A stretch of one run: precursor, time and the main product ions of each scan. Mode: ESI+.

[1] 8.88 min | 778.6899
**++++ (over 50%)** 743.624, 575.501
**+++ (15 to 50%)** 473.333, 221.049, 761.630
**++ (4 to 15%)** 725.610, 549.489, 88.114, 547.469, 237.042, 193.017, 461.288, 184.073, 521.461
**+ (up to 4%)** 579.529, 713.568, 491.327, 369.357, 185.075, 461.303, 627.540, 519.422, 505.382, 479.302, 467.404, 209.014, 467.435, 760.620, 741.243, 719.475, 672.633, 547.494, 186.077, 129.101, 493.433, 489.330

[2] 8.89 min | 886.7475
**++++ (over 50%)** 851.709, 886.746
**+++ (15 to 50%)** 575.498
**++ (4 to 15%)** 595.468, 549.488, 259.205
**+ (up to 4%)** 571.469, 833.694, 569.454, 869.711, 597.484, 573.487, 589.483, 599.500, 241.194, 313.272

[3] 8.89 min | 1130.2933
**++++ (over 50%)** 1130.290
**+++ (15 to 50%)** 371.100
**++ (4 to 15%)** 445.117, 355.069, 429.088
**+ (up to 4%)** 341.019, 281.048, 519.139, 503.103, 266.997, 297.083, 1126.658, 223.066, 593.155

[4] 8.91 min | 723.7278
**++++ (over 50%)** 723.729, 632.632
**+++ (15 to 50%)** 650.647
**++ (4 to 15%)** 74.099, 264.268, 370.357, 369.350
**+ (up to 4%)** 614.614, 614.636, 59.062, 282.279, 663.440, 602.623, 664.477, 425.329, 706.506, 663.474, 709.566, 337.240, 670.690, 628.637, 426.321, 663.583, 354.217

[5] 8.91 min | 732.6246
**++++ (over 50%)** 732.627
**+++ (15 to 50%)** 369.352
**++ (4 to 15%)** 549.486
**+ (up to 4%)** 714.617, 184.074, 669.564, 547.327, 301.212, 672.628, 367.330, 669.544, 203.178, 714.637, 411.347, 243.212, 459.339, 161.133, 147.119, 257.227, 287.275, 247.242, 215.174, 121.103

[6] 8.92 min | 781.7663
**++++ (over 50%)** 132.139, 781.772
**+++ (15 to 50%)** 722.491, 598.487
**++ (4 to 15%)** 746.617, 722.552, 746.646, 184.074, 576.512, 598.571, 598.540, 476.326
**+ (up to 4%)** 223.046, 86.097, 118.125, 764.639, 185.080, 728.608, 752.144, 721.640, 146.984, 88.114, 59.066, 597.459, 132.103, 491.330, 475.329, 474.348, 764.607, 672.649, 552.497, 551.521

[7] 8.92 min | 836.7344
**++++ (over 50%)** 801.695
**+++ (15 to 50%)** 523.472, 545.458, 573.487, 777.595
**++ (4 to 15%)** 783.696, 261.223, 653.608, 184.073, 783.667, 776.611
**+ (up to 4%)** 361.276, 317.248, 591.490, 695.634, 243.210, 651.537, 517.420, 577.517, 537.447, 476.388, 818.728, 619.531, 778.620, 357.068, 777.547, 549.477, 285.245, 652.599, 601.530, 358.067, 776.581, 819.695, 575.491, 547.466, 535.433

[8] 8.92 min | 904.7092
**++++ (over 50%)** 631.493, 605.479, 577.519
**+++ (15 to 50%)** 184.073, 887.732, 293.211
**++ (4 to 15%)** 869.718, 887.569
**+ (up to 4%)** 59.063, 817.702, 551.503

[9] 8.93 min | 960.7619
**++++ (over 50%)** 960.751
**+++ (15 to 50%)** 925.728, 599.499
**++ (4 to 15%)** 623.501, 625.515
**+ (up to 4%)** 621.484, 645.498, 597.481, 902.695, 907.732, 339.289, 309.219, 313.272, 645.477, 859.667, 337.272, 291.212, 267.211, 285.221, 943.700, 615.490, 643.526, 957.670, 601.533, 283.201, 269.223, 829.653, 943.760, 643.474, 942.751, 265.194, 88.115, 493.385, 663.498, 547.439, 763.577

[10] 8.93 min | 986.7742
**++++ (over 50%)** 986.774
**+++ (15 to 50%)** 951.744, 625.519
**++ (4 to 15%)** 623.504, 649.515
**+ (up to 4%)** 651.532, 695.506, 339.289, 647.501, 901.669, 926.702, 309.219, 669.509, 647.482, 88.112, 313.278, 622.514, 621.505, 184.076, 285.214, 605.536, 904.694, 267.217, 685.471, 651.508, 337.271, 624.493, 605.570, 597.478

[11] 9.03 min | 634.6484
**++++ (over 50%)** 634.646
**+++ (15 to 50%)** 616.637, 266.285
**++ (4 to 15%)** 368.385
**+ (up to 4%)** 284.295, 599.497, 617.598, 286.308

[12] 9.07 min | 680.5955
**++++ (over 50%)** 369.351
**+++ (15 to 50%)** 645.558, 663.452
**++ (4 to 15%)** 367.338, 680.589, 607.391, 551.323, 495.261
**+ (up to 4%)** 161.132, 663.654, 277.218, 287.272, 147.116, 243.212, 175.149, 189.164, 233.225, 215.183, 203.180, 135.119, 149.134, 365.316, 662.675, 179.177, 193.193, 241.195

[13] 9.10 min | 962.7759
**++++ (over 50%)** 962.775, 927.742, 601.518
**+++ (15 to 50%)** 625.518
**++ (4 to 15%)** 599.499, 623.501, 645.487, 647.497
**+ (up to 4%)** 309.221, 339.288, 627.528, 285.222, 919.747, 291.210, 904.704, 671.501, 615.496, 267.214, 643.481, 337.276, 909.719, 311.233, 944.779, 945.773, 571.459, 944.753, 597.477, 603.528

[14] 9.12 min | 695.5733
**++++ (over 50%)** 695.579, 369.352
**+++ (15 to 50%)** 580.534
**++ (4 to 15%)** 327.238
**+ (up to 4%)** 309.240, 161.134, 243.211, 367.335, 147.119, 135.118, 149.132, 407.299, 287.274, 203.180, 257.228, 175.150, 233.226, 189.164, 215.178, 273.262, 163.149, 247.240, 217.194, 229.193, 313.286, 173.133, 109.101, 449.406, 301.289, 121.102

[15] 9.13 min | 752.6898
**++++ (over 50%)** 752.689
**+++ (15 to 50%)** 88.114
**+ (up to 4%)** 523.484, 750.306, 59.065, 361.274, 369.354, 88.080

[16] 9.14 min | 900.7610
**++++ (over 50%)** 900.767
**+++ (15 to 50%)** 865.726, 601.520, 563.507, 841.608
**++ (4 to 15%)** 603.529, 813.616, 883.758, 589.518, 883.787, 184.072, 609.488, 883.720
**+ (up to 4%)** 717.609, 577.523, 695.627, 813.681, 591.534, 627.517, 763.520, 575.505, 549.488, 813.705, 597.479, 583.456, 259.207, 603.482, 785.605, 311.234, 627.465, 615.506, 604.531, 585.492, 243.216, 882.764, 813.570

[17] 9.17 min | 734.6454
**++++ (over 50%)** 734.639
**+++ (15 to 50%)** 369.350
**++ (4 to 15%)** 716.632
**+ (up to 4%)** 671.568, 184.072, 367.334, 303.230, 551.501, 135.115, 147.118, 243.212, 370.348, 259.238, 161.134, 273.253, 287.274, 189.167, 201.164, 219.209, 257.221, 175.148, 356.984

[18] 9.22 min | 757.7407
**++++ (over 50%)** 757.743
**+++ (15 to 50%)** 697.587, 100.113, 337.243, 338.246
**++ (4 to 15%)** 184.074
**+ (up to 4%)** 755.177, 398.296, 397.290, 696.580, 83.087, 416.307, 369.351, 637.535, 370.360, 607.560, 501.399

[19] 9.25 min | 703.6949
**++++ (over 50%)** 703.696
**+++ (15 to 50%)** 184.073

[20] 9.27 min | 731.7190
**++++ (over 50%)** 731.727, 184.073, 671.599
**+++ (15 to 50%)** 369.354, 370.355, 74.099
**++ (4 to 15%)** 696.587, 713.706, 713.629, 729.244, 303.258
**+ (up to 4%)** 714.555, 88.113, 185.073, 328.236

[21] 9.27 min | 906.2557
**++++ (over 50%)** 906.258
**+++ (15 to 50%)** 429.089
**++ (4 to 15%)** 355.070, 341.018, 281.053
**+ (up to 4%)** 221.085, 503.109, 295.106, 207.032, 415.037, 889.234, 267.000, 184.073, 489.059, 147.066, 632.501, 400.987, 578.523, 651.144, 369.118, 577.121

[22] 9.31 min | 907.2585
**++++ (over 50%)** 907.257
**++ (4 to 15%)** 430.089, 429.089, 355.072, 184.073, 356.070
**+ (up to 4%)** 341.017, 221.084, 281.052, 342.018, 282.053, 604.538, 890.233, 871.758, 624.513, 222.085, 295.104, 603.539, 207.032, 650.522, 578.522, 504.113, 503.108, 577.513, 267.003, 625.519, 415.034, 147.065, 652.155, 416.036, 623.499

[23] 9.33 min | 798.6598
**++++ (over 50%)** 798.656
**+++ (15 to 50%)** 575.503
**++ (4 to 15%)** 525.393, 501.394, 391.283
**+ (up to 4%)** 713.589, 184.074, 527.407, 161.132, 149.023, 499.380, 781.560, 279.159, 781.639, 763.624, 736.581, 780.543, 520.508, 680.618, 573.655

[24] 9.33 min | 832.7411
**++++ (over 50%)** 521.456
**+++ (15 to 50%)** 575.499, 88.114, 815.675, 549.489
**++ (4 to 15%)** 601.518, 603.535, 184.073, 573.490, 773.502, 649.515, 547.472, 559.435, 523.470
**+ (up to 4%)** 759.561, 587.458, 519.437, 577.516, 797.670, 589.480, 533.415, 313.273, 339.290, 185.075, 615.499

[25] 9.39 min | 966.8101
**++++ (over 50%)** 931.768, 966.802
**+++ (15 to 50%)** 603.529
**++ (4 to 15%)** 649.511, 629.546, 647.502, 577.515, 651.532, 605.547, 604.541
**+ (up to 4%)** 601.518, 948.790, 311.237, 879.695, 675.538, 623.495, 913.759, 339.288, 648.511, 575.495, 865.725, 625.525, 293.231

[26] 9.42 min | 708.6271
**++++ (over 50%)** 369.351, 708.626
**+++ (15 to 50%)** 673.588, 367.337
**++ (4 to 15%)** 295.229, 663.561, 305.245, 277.217
**+ (up to 4%)** 607.389, 88.115, 411.361, 257.228, 147.120, 673.632, 371.364, 370.354, 161.130, 663.446, 273.263, 243.207, 233.230, 179.145, 393.334, 173.142, 691.593, 215.175, 217.194, 287.270, 125.135, 203.180, 149.131, 259.242, 163.151

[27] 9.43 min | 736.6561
**++++ (over 50%)** 736.651
**+++ (15 to 50%)** 701.576
**++ (4 to 15%)** 551.507, 74.098, 431.278, 463.375, 577.522, 719.600, 369.352, 683.562
**+ (up to 4%)** 179.002, 701.629, 437.365, 439.378, 184.074, 398.388, 370.351, 465.391, 399.389, 718.642, 519.446, 437.404, 701.658, 287.274, 398.366, 467.401, 194.991, 433.247, 579.544, 549.460, 439.361, 437.341, 397.395, 701.736

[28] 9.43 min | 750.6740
**++++ (over 50%)** 750.670
**+++ (15 to 50%)** 88.114
**++ (4 to 15%)** 549.487
**+ (up to 4%)** 477.396, 479.409, 451.376, 493.425, 453.395, 505.427, 563.499, 575.503, 521.459, 577.522, 748.265, 561.488, 463.374, 491.411

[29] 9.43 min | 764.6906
**++++ (over 50%)** 493.425, 547.468, 579.531, 102.129
**+++ (15 to 50%)** 519.440, 465.393, 521.452, 467.407, 575.506
**++ (4 to 15%)** 747.631, 184.073, 369.352, 497.445, 490.396, 491.406, 496.440, 495.443, 578.525, 552.498, 747.660, 617.185, 623.508, 237.223, 762.241, 605.546, 581.488, 577.505, 705.498
**+ (up to 4%)** 603.517, 518.428, 101.112, 491.385, 295.235

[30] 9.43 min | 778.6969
**++++ (over 50%)** 743.617
**+++ (15 to 50%)** 473.330, 221.048
**++ (4 to 15%)** 725.607, 761.626, 461.290, 237.041, 489.321
**+ (up to 4%)** 760.654, 193.017, 480.415, 713.567, 603.525, 116.143, 209.015, 731.599, 481.423, 88.114, 491.350, 479.407, 518.418, 731.573, 253.030, 491.329, 579.542, 505.418, 478.392, 184.069, 713.603, 646.560, 180.982, 602.512, 560.473

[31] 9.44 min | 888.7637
**++++ (over 50%)** 888.759, 871.736, 615.497
**+++ (15 to 50%)** 589.480, 577.518, 575.496
**++ (4 to 15%)** 853.722, 591.498, 277.216, 551.500, 597.487
**+ (up to 4%)** 601.512, 787.604, 603.539, 573.485, 617.507, 313.275, 543.439, 571.468, 587.467, 614.487, 569.457, 633.496, 599.498, 259.205, 279.232, 515.402, 351.251, 285.221, 835.711, 267.210

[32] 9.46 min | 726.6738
**++++ (over 50%)** 726.671
**+++ (15 to 50%)** 88.114
**++ (4 to 15%)** 509.449, 467.407, 481.425
**+ (up to 4%)** 667.488, 453.392, 523.473, 537.480, 495.437, 481.449, 326.320, 453.377, 543.497, 441.421, 439.371, 95.085, 709.627, 337.284

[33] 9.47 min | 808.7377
**++++ (over 50%)** 808.732
**+++ (15 to 50%)** 577.516, 88.114
**++ (4 to 15%)** 549.483, 184.073, 749.509, 625.516
**+ (up to 4%)** 523.472, 521.452, 603.534, 551.499, 535.434, 495.436, 791.693, 535.326, 791.656, 749.571, 721.592, 625.562

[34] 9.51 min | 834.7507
**++++ (over 50%)** 834.746
**+++ (15 to 50%)** 88.114, 575.501
**++ (4 to 15%)** 603.532
**+ (up to 4%)** 547.471, 549.490, 577.519, 817.688, 184.072, 521.456, 561.444, 535.435, 775.510, 561.347, 747.590, 537.452

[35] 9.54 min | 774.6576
**++++ (over 50%)** 774.655
**+++ (15 to 50%)** 551.499, 501.395
**++ (4 to 15%)** 184.073
**+ (up to 4%)** 756.569, 161.131, 769.632, 313.274, 369.354, 739.661, 239.237, 477.416, 125.005, 756.519, 185.075, 715.443

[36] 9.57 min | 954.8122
**++++ (over 50%)** 954.815, 919.767
**+++ (15 to 50%)** 617.551, 591.540
**++ (4 to 15%)** 637.525, 872.662, 796.660, 681.533, 795.647, 575.513, 655.518, 896.704, 635.503, 937.730, 621.497, 551.493, 655.569, 649.518, 643.550, 894.585, 603.536, 88.112, 877.753, 771.662
**+ (up to 4%)** 657.573, 591.510, 549.492, 936.819, 907.623, 847.542, 838.647, 267.208, 369.354, 641.303, 623.504, 623.524

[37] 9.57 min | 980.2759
**++++ (over 50%)** 980.276
**++ (4 to 15%)** 429.089, 963.723, 503.105, 281.052, 355.070
**+ (up to 4%)** 341.018, 221.085, 415.037, 963.249, 295.103, 207.032, 291.233, 147.066, 655.491, 369.119, 977.115, 266.998

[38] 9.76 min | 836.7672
**++++ (over 50%)** 836.761
**+++ (15 to 50%)** 88.114, 577.516
**++ (4 to 15%)** 549.484
**+ (up to 4%)** 551.500, 605.551, 819.700, 575.500, 523.469, 563.465, 777.591, 184.074, 653.600, 521.444, 88.078, 834.110

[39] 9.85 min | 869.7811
**++++ (over 50%)** 852.713, 548.476, 576.507, 547.472, 572.476, 574.490, 596.475
**+++ (15 to 50%)** 575.503, 624.504, 573.488, 571.472, 598.490, 550.491, 595.472, 602.522, 597.487
**++ (4 to 15%)** 600.507, 570.460, 549.487, 623.500, 834.703, 337.275, 313.274, 569.458, 601.520, 287.237, 285.242, 599.502, 259.206, 203.180, 338.279, 782.569, 269.228, 288.240, 261.221
**+ (up to 4%)** 866.953

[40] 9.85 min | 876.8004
**++++ (over 50%)** 876.793
**+++ (15 to 50%)** 577.514, 102.129, 603.534
**++ (4 to 15%)** 789.619
**+ (up to 4%)** 184.074, 74.098, 602.519, 575.503, 576.504, 761.584, 859.782, 548.478, 579.524, 547.482, 859.702, 578.520, 601.509, 572.476, 573.491, 577.431, 565.504, 75.106, 88.115, 648.496, 600.511

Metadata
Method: positive mode
Run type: pooled QC
Title: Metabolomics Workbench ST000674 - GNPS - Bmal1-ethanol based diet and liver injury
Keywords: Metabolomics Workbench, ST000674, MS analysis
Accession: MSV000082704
